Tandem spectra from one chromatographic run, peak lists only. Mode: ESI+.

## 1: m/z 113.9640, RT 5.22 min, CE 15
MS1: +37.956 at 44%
    (106.035,1.000)

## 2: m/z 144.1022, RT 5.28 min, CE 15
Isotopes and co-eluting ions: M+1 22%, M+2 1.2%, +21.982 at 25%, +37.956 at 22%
    (101.966,0.358)
    (113.845,0.340)
    (132.079,0.698)
    (144.106,1.000)

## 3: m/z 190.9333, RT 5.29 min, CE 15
    (122.070,0.773)
    (122.979,1.000)
    (135.043,0.864)
    (167.916,0.727)

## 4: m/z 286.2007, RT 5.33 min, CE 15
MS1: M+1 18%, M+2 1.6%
    (110.977,0.200)
    (130.930,0.249)
    (145.108,0.173)
    (149.108,0.200)
    (149.911,0.222)
    (159.121,0.227)
    (182.864,0.200)
    (218.982,0.178)
    (227.127,0.330)
    (244.846,0.276)
    (249.942,0.178)
    (255.097,0.238)
    (263.767,0.222)
    (271.852,0.238)
    (272.160,0.211)
    (275.939,0.205)
    (276.175,0.178)
    (286.199,1.000)

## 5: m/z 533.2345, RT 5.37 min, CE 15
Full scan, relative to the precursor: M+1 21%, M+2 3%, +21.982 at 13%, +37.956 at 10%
    (129.969,0.307)
    (143.080,0.217)
    (161.110,0.340)
    (183.046,0.330)
    (225.022,0.227)
    (271.784,0.247)
    (313.014,0.371)
    (321.259,0.227)
    (337.163,0.247)
    (356.132,0.289)
    (360.218,0.309)
    (382.761,0.464)
    (401.461,0.247)
    (445.053,0.237)
    (471.153,0.309)
    (494.908,0.299)
    (498.150,0.247)
    (533.235,1.000)

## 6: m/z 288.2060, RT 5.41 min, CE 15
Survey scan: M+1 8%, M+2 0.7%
    (107.084,0.234)
    (118.075,0.253)
    (118.918,0.253)
    (125.036,0.253)
    (128.872,0.390)
    (144.101,1.000)
    (145.106,0.915)
    (154.966,0.282)
    (183.119,0.234)
    (186.061,0.360)
    (209.873,0.380)
    (211.872,0.243)
    (217.876,0.253)
    (229.136,0.380)
    (234.849,0.302)
    (262.093,0.282)
    (273.999,0.282)
    (288.204,0.302)

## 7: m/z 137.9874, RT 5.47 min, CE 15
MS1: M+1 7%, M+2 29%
    (108.722,0.787)
    (116.959,0.843)
    (125.664,1.000)

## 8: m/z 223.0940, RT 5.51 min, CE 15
    (110.065,0.306)
    (132.907,0.959)
    (133.910,0.510)
    (140.062,0.306)
    (140.985,0.306)
    (149.904,0.408)
    (150.918,0.592)
    (151.922,0.306)
    (152.059,0.408)
    (152.916,0.388)
    (157.082,0.490)
    (180.101,1.000)
    (182.073,0.592)
    (183.064,0.408)

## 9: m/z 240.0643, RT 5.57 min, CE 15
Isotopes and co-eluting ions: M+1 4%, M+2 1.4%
    (105.032,0.739)
    (111.945,0.704)
    (113.055,1.000)
    (131.089,0.556)
    (134.892,0.667)
    (135.915,0.697)
    (142.069,0.556)
    (146.106,1.000)
    (153.023,0.667)
    (161.997,0.556)
    (163.003,0.629)
    (165.022,0.778)
    (168.051,0.815)
    (170.060,0.593)
    (183.117,0.593)
    (184.924,0.842)
    (197.897,0.704)

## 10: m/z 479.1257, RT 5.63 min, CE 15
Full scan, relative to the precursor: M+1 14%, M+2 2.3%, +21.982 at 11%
    (108.078,0.528)
    (121.068,0.717)
    (124.101,0.453)
    (132.055,1.000)
    (194.117,0.453)
    (195.122,0.736)
    (239.068,0.566)
    (261.152,0.472)
    (269.117,0.472)
    (287.082,0.453)
    (323.052,0.472)
    (361.235,0.528)
    (367.790,0.490)
    (367.986,0.623)
    (405.024,0.528)
    (442.083,0.924)
    (457.767,0.604)
    (458.198,0.623)

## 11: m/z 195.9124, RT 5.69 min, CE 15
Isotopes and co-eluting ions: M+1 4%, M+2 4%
    (111.044,0.575)
    (113.964,0.383)
    (114.846,0.319)
    (115.051,0.951)
    (115.966,0.658)
    (117.939,0.894)
    (118.920,0.404)
    (138.962,0.553)
    (139.039,1.000)
    (147.045,0.915)
    (150.064,0.362)
    (150.128,0.830)
    (154.059,0.873)
    (163.941,0.510)
    (167.970,0.404)
    (168.078,0.362)
    (169.058,0.426)
    (179.081,0.426)

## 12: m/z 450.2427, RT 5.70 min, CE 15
    (133.099,0.341)
    (171.005,0.561)
    (185.098,0.317)
    (185.132,0.451)
    (220.099,0.415)
    (252.043,0.537)
    (273.075,0.512)
    (275.094,0.500)
    (277.145,1.000)
    (313.147,0.476)
    (336.405,0.427)
    (346.986,0.354)
    (350.201,0.317)
    (362.121,0.537)
    (372.139,0.317)
    (381.133,0.390)
    (435.023,0.439)
    (442.817,0.342)

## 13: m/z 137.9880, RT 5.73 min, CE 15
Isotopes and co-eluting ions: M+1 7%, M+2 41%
    (106.080,0.463)
    (109.910,0.366)
    (111.962,1.000)
    (114.924,0.561)
    (117.077,0.366)
    (117.108,0.537)
    (119.836,0.366)
    (121.843,0.537)
    (122.157,0.683)
    (124.960,0.463)

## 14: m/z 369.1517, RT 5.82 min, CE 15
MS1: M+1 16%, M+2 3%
    (124.011,0.448)
    (130.975,0.343)
    (140.985,1.000)
    (155.016,0.373)
    (155.996,0.343)
    (202.943,0.522)
    (206.084,0.478)
    (229.965,0.522)
    (237.099,0.492)
    (245.816,0.446)
    (267.008,0.403)
    (274.909,0.433)
    (281.089,0.388)
    (294.082,0.552)
    (297.925,0.463)
    (305.864,0.388)
    (334.224,0.463)
    (359.228,0.403)

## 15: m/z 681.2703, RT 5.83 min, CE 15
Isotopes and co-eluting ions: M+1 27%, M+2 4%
    (122.923,0.458)
    (129.103,0.950)
    (198.956,0.510)
    (235.067,0.704)
    (272.133,0.668)
    (315.130,0.739)
    (342.166,0.581)
    (371.181,1.000)
    (401.168,0.493)
    (428.061,0.809)
    (506.105,0.897)
    (583.239,0.704)
    (585.318,0.475)
    (589.031,0.686)
    (594.290,0.581)
    (608.778,0.563)
    (609.600,0.493)
    (681.275,0.493)

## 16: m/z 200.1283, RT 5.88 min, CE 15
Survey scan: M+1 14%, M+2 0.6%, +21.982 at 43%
    (110.084,0.432)
    (115.053,0.795)
    (117.070,0.333)
    (118.938,0.432)
    (125.094,0.567)
    (127.053,0.455)
    (135.132,0.608)
    (141.067,1.000)
    (161.096,0.409)
    (162.938,0.364)
    (171.855,0.705)
    (175.150,0.841)
    (184.112,0.341)
    (184.214,0.341)
    (200.126,0.500)

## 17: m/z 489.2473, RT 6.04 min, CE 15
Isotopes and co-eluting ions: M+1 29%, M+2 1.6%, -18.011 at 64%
    (130.051,0.225)
    (170.058,0.265)
    (191.067,0.251)
    (195.120,0.251)
    (221.003,0.254)
    (221.011,0.325)
    (295.208,1.000)
    (300.120,0.212)
    (302.150,0.212)
    (311.153,0.289)
    (313.190,0.219)
    (315.136,0.296)
    (315.158,0.533)
    (345.137,0.263)
    (350.430,0.424)
    (373.196,0.225)
    (420.345,0.373)
    (489.243,0.321)

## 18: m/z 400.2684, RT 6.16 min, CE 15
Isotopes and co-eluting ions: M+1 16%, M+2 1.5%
    (120.084,0.494)
    (136.076,0.405)
    (153.014,0.494)
    (161.133,1.000)
    (177.109,0.392)
    (181.084,0.405)
    (202.082,0.557)
    (225.147,0.418)
    (226.900,0.430)
    (259.875,0.975)
    (268.107,0.418)
    (275.128,0.443)
    (301.146,0.595)
    (332.182,0.430)
    (335.182,0.570)
    (337.129,0.396)
    (364.063,0.430)
    (386.764,0.646)

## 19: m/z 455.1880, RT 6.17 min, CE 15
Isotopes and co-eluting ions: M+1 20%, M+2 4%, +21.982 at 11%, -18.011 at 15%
    (112.993,0.040)
    (123.007,0.031)
    (167.073,0.070)
    (207.103,0.035)
    (215.106,0.032)
    (217.034,0.051)
    (237.171,0.031)
    (268.961,0.042)
    (279.156,1.000)
    (279.191,0.066)
    (279.199,0.030)
    (280.161,0.199)
    (281.154,0.031)
    (283.001,0.044)
    (361.177,0.031)
    (416.110,0.043)
    (455.188,0.113)

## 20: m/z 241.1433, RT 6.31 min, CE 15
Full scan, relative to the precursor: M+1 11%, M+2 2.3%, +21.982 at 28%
    (118.075,0.268)
    (121.025,0.437)
    (130.072,0.324)
    (141.067,0.310)
    (142.080,0.591)
    (143.084,0.324)
    (144.100,0.211)
    (150.069,0.690)
    (153.886,0.211)
    (157.969,0.268)
    (159.116,0.280)
    (161.095,0.324)
    (167.069,0.605)
    (171.118,1.000)
    (171.995,0.268)
    (172.866,0.324)
    (186.041,0.578)
    (196.117,0.338)

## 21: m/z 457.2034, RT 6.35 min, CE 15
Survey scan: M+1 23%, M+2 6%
    (221.935,0.038)
    (237.177,0.073)
    (281.172,1.000)
    (282.176,0.175)
    (416.789,0.145)
    (457.202,0.040)

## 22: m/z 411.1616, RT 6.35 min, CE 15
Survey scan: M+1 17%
    (133.101,0.082)
    (145.100,0.050)
    (167.087,0.039)
    (175.071,0.038)
    (181.101,0.058)
    (206.037,0.043)
    (217.159,0.038)
    (222.778,0.139)
    (227.038,0.038)
    (235.131,1.000)
    (236.131,0.096)
    (236.139,0.066)
    (237.150,0.182)
    (301.139,0.049)
    (308.190,0.060)
    (332.115,0.044)
    (368.130,0.043)
    (379.672,0.059)

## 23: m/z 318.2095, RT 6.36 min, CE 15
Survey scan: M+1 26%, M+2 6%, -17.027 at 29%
    (101.933,0.537)
    (109.102,1.000)
    (112.968,0.537)
    (129.068,0.926)
    (131.085,0.815)
    (131.960,0.518)
    (150.137,0.740)
    (155.086,1.000)
    (159.116,0.963)
    (163.111,0.611)
    (171.115,0.518)
    (177.115,0.518)
    (185.129,0.592)
    (189.063,0.537)
    (219.026,0.740)
    (279.129,0.796)
    (281.217,0.907)
    (301.199,0.537)

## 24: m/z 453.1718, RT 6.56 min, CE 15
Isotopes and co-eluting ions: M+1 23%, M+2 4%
    (141.072,0.114)
    (145.982,1.000)
    (153.859,0.219)
    (158.938,0.088)
    (200.075,0.088)
    (202.060,0.100)
    (212.949,0.655)
    (277.141,0.410)
    (277.165,0.086)
    (277.174,0.478)
    (278.176,0.139)
    (279.063,0.629)
    (279.146,0.097)
    (279.155,0.240)
    (281.171,0.474)
    (379.446,0.406)
    (435.200,0.161)
    (453.168,0.189)

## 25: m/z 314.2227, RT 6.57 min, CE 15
    (107.088,0.724)
    (119.087,0.966)
    (121.103,0.931)
    (124.121,0.724)
    (130.049,0.758)
    (135.118,0.788)
    (145.102,0.966)
    (149.135,0.709)
    (157.101,1.000)
    (159.118,0.812)
    (173.134,0.931)
    (187.110,0.620)
    (206.124,0.707)
    (225.099,0.637)
    (226.094,0.931)
    (271.111,0.655)
    (279.198,0.620)
    (297.053,0.741)

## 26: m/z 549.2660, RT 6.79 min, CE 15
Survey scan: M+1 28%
    (168.145,0.296)
    (213.163,0.363)
    (240.870,0.592)
    (273.187,0.277)
    (306.988,0.439)
    (312.073,0.458)
    (357.102,0.277)
    (360.106,0.315)
    (373.231,1.000)
    (373.238,0.775)
    (373.276,0.277)
    (377.222,0.576)
    (377.230,0.619)
    (413.133,0.373)
    (491.235,0.382)
    (500.484,0.334)
    (510.241,0.449)
    (549.271,0.358)

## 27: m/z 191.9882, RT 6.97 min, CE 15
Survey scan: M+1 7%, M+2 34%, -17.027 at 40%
    (100.003,1.000)
    (107.052,0.468)
    (111.001,0.511)
    (111.079,0.553)
    (113.963,0.681)
    (135.044,0.362)
    (135.858,0.319)
    (137.057,0.824)
    (137.062,0.262)
    (147.032,0.319)
    (167.075,0.319)

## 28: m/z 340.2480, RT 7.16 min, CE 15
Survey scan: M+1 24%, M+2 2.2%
    (121.102,0.368)
    (124.116,0.736)
    (126.048,0.379)
    (126.068,0.333)
    (133.897,0.414)
    (136.114,0.391)
    (143.088,0.460)
    (146.109,0.667)
    (151.012,0.448)
    (168.100,0.333)
    (198.066,0.322)
    (203.153,0.586)
    (211.057,0.333)
    (250.109,0.483)
    (265.020,0.345)
    (306.280,0.402)
    (329.954,0.356)
    (340.252,1.000)

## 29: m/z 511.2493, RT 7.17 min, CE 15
    (106.074,0.300)
    (117.070,0.329)
    (126.949,0.465)
    (159.118,0.659)
    (200.913,0.281)
    (203.144,0.310)
    (213.172,0.397)
    (255.212,0.261)
    (299.236,0.358)
    (335.217,1.000)
    (335.223,0.449)
    (337.224,0.266)
    (337.232,0.880)
    (344.164,0.291)
    (387.123,0.426)
    (411.770,0.281)
    (432.464,0.310)
    (511.254,0.397)

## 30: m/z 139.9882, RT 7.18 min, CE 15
    (115.055,1.000)
    (127.052,0.955)

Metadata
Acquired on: Waters SYNAPT G2-S
